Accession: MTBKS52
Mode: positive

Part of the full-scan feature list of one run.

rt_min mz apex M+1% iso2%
2.95 112.960 1.5e1 - -
2.95 318.167 1.5e1 - -
2.96 332.216 3.2e1 - -
2.97 359.223 3.2e1 - -
2.99 229.157 4.1e1 - -
3.00 186.957 2.7e1 - -
3.05 302.210 5.6e1 - -
3.10 149.042 1.5e1 - -
3.11 757.169 5.8e1 - -
3.12 348.175 1.6e1 - -
3.12 389.198 1.5e1 - -
3.13 157.082 4.3e1 - -
3.14 320.180 1.6e1 - -
3.15 141.958 4.3e1 - -
3.15 130.965 4.8e1 - -
3.15 886.207 3.0e1 - -
3.16 128.952 5.2e1 - -
3.19 263.145 3.2e1 - -
3.19 130.061 1.7e1 - -
3.20 192.064 2.7e1 - -
3.20 146.059 3.8e1 - -
3.22 231.068 3.9e1 - -
3.23 267.134 7.2e1 - -
3.23 113.058 4.2e1 - -
3.23 141.962 3.6e1 - -
3.23 165.052 2.5e1 - -
3.24 743.203 2.7e1 - -
3.24 166.088 2.3e1 - -
3.24 787.214 1.8e1 - -
3.25 177.056 2.7e1 - -
3.29 145.931 1.6e1 - -
3.31 375.216 1.6e1 - -
3.33 460.253 1.9e1 - -
3.34 266.153 2.9e1 - -
3.35 757.220 5.0e1 - -
3.36 459.185 3.8e1 - -
3.36 758.214 2.3e1 - -
3.37 581.144 6.4e1 - -
3.37 526.209 1.8e1 - -
3.38 128.950 4.8e1 - -
3.38 743.214 2.1e1 - -
3.40 551.919 2.9e1 - -
3.40 435.178 1.6e1 - -
3.43 130.968 5.7e1 - -
3.43 147.044 3.8e1 - -
3.44 307.101 1.8e1 - -
3.45 113.965 5.3e1 - -
3.46 259.120 2.5e1 - -
3.47 787.224 5.2e1 - -
3.49 186.960 3.2e1 - -
3.53 111.017 2.2e1 - -
3.53 130.966 4.7e1 - -
3.56 127.075 6.7e1 14 -
3.56 457.112 4.8e1 - -
3.57 438.186 6.0e1 - -
3.57 743.217 4.1e1 - -
3.60 597.142 4.6e1 - -
3.60 681.067 3.0e1 - -
3.60 724.051 2.0e1 - -
3.61 603.132 8.3e1 - -
3.61 607.598 7.1e1 61 -
3.61 680.072 4.2e1 - -
3.62 141.963 3.2e1 - -
3.62 634.561 1.8e1 - -
3.62 338.550 1.5e1 - -
3.63 130.158 2.7e1 - -
3.63 629.116 1.7e1 - -
3.64 369.119 2.4e1 - -
3.65 295.167 5.8e1 - -
3.65 450.116 2.3e1 - -
3.66 467.120 7.3e1 - -
3.66 727.198 6.5e1 - -
3.66 565.151 3.4e1 - -
3.67 128.953 5.1e1 - -
3.67 111.019 2.7e1 - -
3.69 173.128 1.9e1 - -
3.70 147.045 6.0e1 - -
3.70 773.215 6.7e1 - -
3.71 743.196 7.8e1 - -
3.71 221.068 3.2e1 - -
3.73 437.193 6.1e1 - -
3.73 186.952 1.8e1 - -
3.75 420.252 2.9e1 - -
3.75 111.017 2.3e1 - -
3.78 635.076 5.1e1 - -
3.78 604.128 3.9e1 - -
3.79 607.607 6.9e1 - -
3.79 581.503 5.7e1 - -
3.79 681.073 5.6e1 - -
3.79 1794.357 3.1e1 164 -
3.79 1164.331 3.0e1 - -
3.80 1184.304 3.9e1 - -
3.81 1183.264 6.4e1 - -
3.81 680.069 5.8e1 - -
3.81 1219.238 2.0e1 - -
3.81 545.126 1.7e1 - -
3.81 924.622 1.4e1 101 -
3.81 338.550 3.1e1 - -
3.81 486.253 1.6e1 - -
3.82 607.596 5.4e1 - -
3.82 634.567 1.6e1 - -
3.84 473.252 4.5e1 - -
3.84 113.966 3.6e1 - -
3.85 675.087 2.3e1 - -
3.86 634.064 7.9e1 - -
3.86 408.176 5.4e1 - -
3.86 597.140 6.1e1 - -
3.86 604.122 4.5e1 - -
3.86 339.546 1.6e1 - -
3.87 600.115 4.9e1 - -
3.87 1199.249 4.2e1 - -
3.88 1710.440 4.6e1 - -
3.89 593.110 1.9e1 - -
3.89 556.254 1.9e1 - -
3.89 708.056 1.7e1 - -
3.90 1130.299 6.3e1 - -
3.90 1151.282 3.4e1 - -
3.90 619.082 3.1e1 - -
3.90 385.128 1.5e1 - -
3.91 723.082 7.0e1 - -
3.91 758.191 1.7e1 - -
3.92 724.095 2.4e1 - -
3.92 627.150 5.3e1 - -
3.93 667.094 4.9e1 - -
3.93 649.114 3.2e1 - -
3.93 610.633 2.2e1 - -
3.93 227.160 2.1e1 - -
3.94 625.145 3.1e1 - -
3.95 515.143 7.1e1 - -
3.95 583.173 2.0e1 - -
3.95 516.136 1.7e1 - -
3.96 787.214 2.7e1 - -
3.96 788.195 1.5e1 - -
3.97 757.214 8.2e1 - -
3.97 177.054 2.6e1 - -
3.98 582.158 6.8e1 - -
3.98 175.147 5.8e1 - -
3.98 128.953 4.7e1 - -
4.00 111.019 3.0e1 - -
4.00 433.999 1.8e1 - -
4.00 476.997 1.5e1 - -
4.01 435.972 6.2e1 - -
4.02 353.051 6.6e1 - -
4.02 726.019 6.5e1 - -
4.02 207.138 3.2e1 - -
4.03 113.965 4.0e1 - -
4.03 442.128 3.8e1 - -
4.03 309.066 1.9e1 - -
4.03 516.293 1.8e1 - -
4.03 141.964 3.0e1 - -
4.05 664.070 6.5e1 - -
4.05 592.617 3.6e1 - -
4.06 246.184 2.6e1 - -
4.06 330.541 1.9e1 - -
4.07 565.504 5.3e1 - -
4.07 1716.402 2.4e1 - -
4.08 567.352 7.1e1 - -
4.08 959.138 2.8e1 - -
4.08 565.396 3.5e1 - -
4.08 603.111 2.3e1 - -
4.09 787.230 6.9e1 - -
4.09 1294.204 4.3e1 - -
4.09 731.059 3.7e1 - -
4.10 437.989 6.9e1 - -
4.10 730.041 5.7e1 - -
4.10 293.068 2.7e1 - -
4.10 613.151 2.5e1 - -
4.10 1069.130 2.5e1 - -
4.10 338.066 2.4e1 - -
4.10 433.122 1.9e1 - -
4.11 322.174 6.1e1 - -
4.13 151.039 7.1e1 - -
4.15 618.069 8.0e1 - -
4.15 1182.225 7.9e1 109 53
4.15 619.069 6.5e1 - -
4.15 592.116 6.2e1 55 -
4.15 773.179 4.2e1 - -
4.15 330.551 2.8e1 - -
4.15 569.277 1.6e1 - -
4.15 1749.412 1.5e1 - -
4.16 1694.457 6.3e1 - -
4.16 1186.229 1.5e1 - -
4.17 592.106 6.7e1 62 -
4.17 664.072 4.9e1 60 -
4.18 1151.273 6.0e1 - -
4.18 667.097 1.6e1 - -
4.19 700.370 3.1e1 - -
4.19 179.059 1.4e1 - -
4.20 141.958 4.0e1 - -
4.20 186.955 2.1e1 - -
4.20 112.012 1.5e1 - -
4.21 757.213 3.4e1 - -
4.22 634.214 5.9e1 - -
4.22 1159.316 2.3e1 - -
4.25 235.619 4.6e1 - -
4.27 599.188 4.4e1 - -
4.28 449.111 6.4e1 - -
4.28 1244.240 5.7e1 - -
4.29 1189.310 4.2e1 - -
4.29 529.050 3.5e1 - -
